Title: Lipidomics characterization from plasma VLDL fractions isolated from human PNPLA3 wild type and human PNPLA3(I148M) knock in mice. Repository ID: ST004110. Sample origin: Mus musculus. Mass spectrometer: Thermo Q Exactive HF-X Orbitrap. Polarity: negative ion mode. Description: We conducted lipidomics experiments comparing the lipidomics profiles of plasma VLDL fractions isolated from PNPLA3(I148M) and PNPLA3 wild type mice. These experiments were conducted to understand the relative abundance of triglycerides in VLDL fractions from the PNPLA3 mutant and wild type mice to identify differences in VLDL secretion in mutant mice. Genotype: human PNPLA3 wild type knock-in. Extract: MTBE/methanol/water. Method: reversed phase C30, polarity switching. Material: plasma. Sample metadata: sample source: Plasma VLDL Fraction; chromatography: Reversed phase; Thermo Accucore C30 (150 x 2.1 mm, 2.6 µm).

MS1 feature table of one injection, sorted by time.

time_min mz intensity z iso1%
24.21 793.6300 1.3e5 - -
24.21 864.8466 1.2e5 - -
24.21 595.5686 1.2e5 - -
24.21 257.1256 1.1e5 - -
24.21 458.3924 9.4e4 - -
24.21 231.0483 8.9e4 - -
24.23 249.0022 3.2e5 - -
24.23 456.8981 1.4e5 - -
24.23 505.9032 8.0e4 - -
24.24 221.1544 9.1e4 - -
24.24 344.0910 8.9e4 - -
24.26 427.1564 1.1e5 - -
24.26 919.9063 1.1e5 - -
24.26 570.8903 1.1e5 - -
24.26 510.8824 9.9e4 - -
24.26 444.9735 9.0e4 - -
24.26 854.9626 8.1e4 - -
24.27 597.5460 2.3e5 - -
24.27 442.8947 1.4e5 - -
24.27 440.4195 1.3e5 - -
24.27 626.5813 9.3e4 - -
24.27 621.6202 8.0e4 - -
24.29 310.9313 1.3e5 - -
24.29 492.8564 1.1e5 - -
24.29 276.1037 1.0e5 - -
24.29 294.9537 9.2e4 - -
24.29 323.0364 8.9e4 - -
24.29 317.9657 8.8e4 - -
24.29 279.1210 7.3e4 - -
24.30 243.0604 1.2e5 - -
24.30 710.6507 9.4e4 - -
24.31 384.0838 1.3e5 - -
24.31 467.9482 8.6e4 - -
24.33 248.9384 2.2e5 - -
24.33 204.9699 1.0e5 - -
24.33 237.0877 9.5e4 - -
24.33 262.1241 8.8e4 - -
24.33 485.1617 8.5e4 - -
24.33 724.8741 8.3e4 - -
24.34 202.9180 9.6e4 - -
24.36 311.1693 2.0e5 - -
24.36 863.8435 1.9e5 - -
24.36 327.0929 8.6e4 - -
24.37 482.4667 1.7e5 - -
24.37 484.4461 9.3e4 - -
24.37 334.9975 7.8e4 - -
24.39 557.5028 1.3e5 - -
24.39 375.1642 1.2e5 - -
24.39 249.0231 1.0e5 - -
24.39 490.8591 8.7e4 - -
24.39 426.4044 7.8e4 - -
24.39 737.5817 7.5e4 - -
24.39 339.2009 7.3e4 - -
24.40 383.3534 1.1e5 - -
24.40 510.4975 9.2e4 - -
24.43 640.5960 3.0e5 - -
24.43 710.6504 1.2e5 - -
24.43 556.8713 1.1e5 - -
24.43 257.1255 9.7e4 - -
24.45 567.5369 1.2e5 - -
24.45 506.8722 1.1e5 - -
24.45 362.8761 9.5e4 - -
24.45 494.9707 8.1e4 - -
24.45 308.9167 7.4e4 - -
24.46 679.6619 7.9e4 - -
24.46 258.1216 7.1e4 - -
24.47 588.8353 8.6e4 - -
24.47 266.0749 8.5e4 - -
24.47 497.4402 8.2e4 - -
24.47 572.8880 8.0e4 - -
24.47 439.8887 8.0e4 - -
24.47 421.9424 7.4e4 - -
24.49 315.0820 1.2e5 - -
24.49 497.4206 7.7e4 - -
24.52 426.9512 1.0e5 - -
24.52 385.1349 9.8e4 - -
24.52 262.9895 9.7e4 - -
24.52 225.8971 9.5e4 - -
24.52 333.9385 8.6e4 - -
24.53 294.9824 3.3e5 - -
24.53 486.4236 1.4e5 - -
24.53 426.9853 1.1e5 - -
24.53 344.0910 1.0e5 - -
24.53 504.8762 1.0e5 - -
24.53 744.5991 9.9e4 - -
24.55 262.1238 1.2e5 - -
24.55 331.1128 1.0e5 - -
24.55 201.1131 8.0e4 - -
24.56 304.1268 1.0e5 - -
24.56 626.5814 1.0e5 - -
24.56 200.9191 1.0e5 - -
24.56 469.4267 9.0e4 - -
24.58 269.1400 9.4e4 - -
24.59 852.9641 1.2e5 - -
24.59 248.8305 1.1e5 - -
24.59 208.0726 8.8e4 - -
24.59 607.6050 8.1e4 - -
24.59 538.5301 8.0e4 - -
24.61 250.9644 1.2e5 - -
24.61 315.1425 9.7e4 - -
24.62 484.9551 1.9e5 - -
24.62 544.9672 1.1e5 - -
24.62 399.9602 1.1e5 - -
24.62 460.8920 8.2e4 - -
24.62 229.9375 7.3e4 - -
24.63 508.8683 8.8e4 - -
24.63 301.5256 8.6e4 - -
24.63 361.1490 7.3e4 - -
24.65 313.0467 1.0e5 - -
24.65 947.9377 8.4e4 - -
24.68 522.9109 1.0e5 - -
24.68 521.9153 9.9e4 - -
24.69 383.3536 1.1e5 - -
24.69 201.1130 1.0e5 - -
24.69 208.0493 9.8e4 - -
24.69 276.1039 9.7e4 - -
24.69 496.4827 9.5e4 - -
24.69 508.8941 8.7e4 - -
24.69 239.1292 8.4e4 - -
24.71 224.9695 1.9e5 - -
24.71 230.0415 9.4e4 - -
24.71 258.1211 8.9e4 - -
24.72 243.0604 1.4e5 - -
24.72 249.1499 1.3e5 - -
24.72 525.4709 1.0e5 - -
24.72 892.8769 1.0e5 - -
24.72 385.1348 9.5e4 - -
24.74 202.9180 1.1e5 - -
24.74 300.9760 8.5e4 - -
24.74 286.1162 8.5e4 - -
24.75 458.3929 8.6e4 - -
24.77 498.7860 9.5e4 - -
24.78 557.8343 3.3e5 - -
24.78 248.9495 2.6e5 - -
24.78 385.9393 9.6e4 - -
24.78 756.9453 9.5e4 - -
24.78 250.9644 9.5e4 - -
24.78 710.6503 9.4e4 - -
24.78 466.9448 9.2e4 - -
24.78 341.1583 9.2e4 - -
24.78 221.1544 8.8e4 - -
24.80 598.5486 1.6e5 - -
24.80 255.1097 1.1e5 - -
24.80 225.8970 1.0e5 - -
24.80 244.1068 1.0e5 - -
24.80 329.0976 9.9e4 - -
24.80 375.1642 8.1e4 - -
24.81 248.7304 1.8e5 - -
24.81 500.9067 1.6e5 - -
24.81 588.8356 1.2e5 - -
24.81 427.1568 9.1e4 - -
24.82 317.9658 1.2e5 - -
24.82 594.9638 1.2e5 - -
24.82 299.1483 7.5e4 - -
24.82 719.5873 7.1e4 - -
24.84 798.6072 1.6e5 - -
24.84 315.0820 1.2e5 - -
24.84 249.2139 1.2e5 - -
24.84 522.9106 1.1e5 - -
24.84 570.8904 9.7e4 - -
24.84 304.1267 9.2e4 - -
24.84 456.4148 8.8e4 - -
24.84 229.9374 7.4e4 - -
24.85 623.5988 1.2e5 - -
24.85 250.1602 1.0e5 - -
24.87 248.8302 1.0e5 - -
24.87 521.9155 8.3e4 - -
24.88 797.6040 3.1e5 - -
24.88 514.4548 1.7e5 - -
24.88 579.5732 1.4e5 - -
24.88 919.9059 1.4e5 1 60
24.88 362.8761 1.3e5 - -
24.88 266.9104 8.1e4 - -
24.90 713.6214 1.8e5 - -
24.90 556.8710 1.1e5 - -
24.90 510.8824 9.8e4 - -
24.90 467.9482 9.3e4 - -
24.90 245.9889 8.6e4 - -
24.90 508.8943 8.5e4 - -
24.90 231.0485 8.3e4 - -
24.91 352.8545 1.8e5 - -
24.91 621.6199 9.0e4 - -
24.93 542.8551 1.1e5 - -
24.93 892.8775 9.3e4 - -
24.94 569.5145 2.7e5 - -
24.94 553.5028 1.0e5 - -
24.94 249.0230 9.5e4 - -
24.94 249.2186 9.4e4 - -
24.94 584.8411 8.3e4 - -
24.96 241.0946 1.1e5 - -
24.96 203.0205 8.2e4 - -
24.97 294.9538 1.3e5 - -
24.97 567.5372 1.0e5 - -
24.97 593.5884 9.9e4 - -
24.97 301.5248 9.2e4 - -
24.97 339.2006 7.6e4 - -
24.98 727.6011 1.2e5 - -
24.98 442.8947 1.2e5 - -
24.98 492.8563 1.1e5 - -
24.98 250.9644 1.1e5 - -
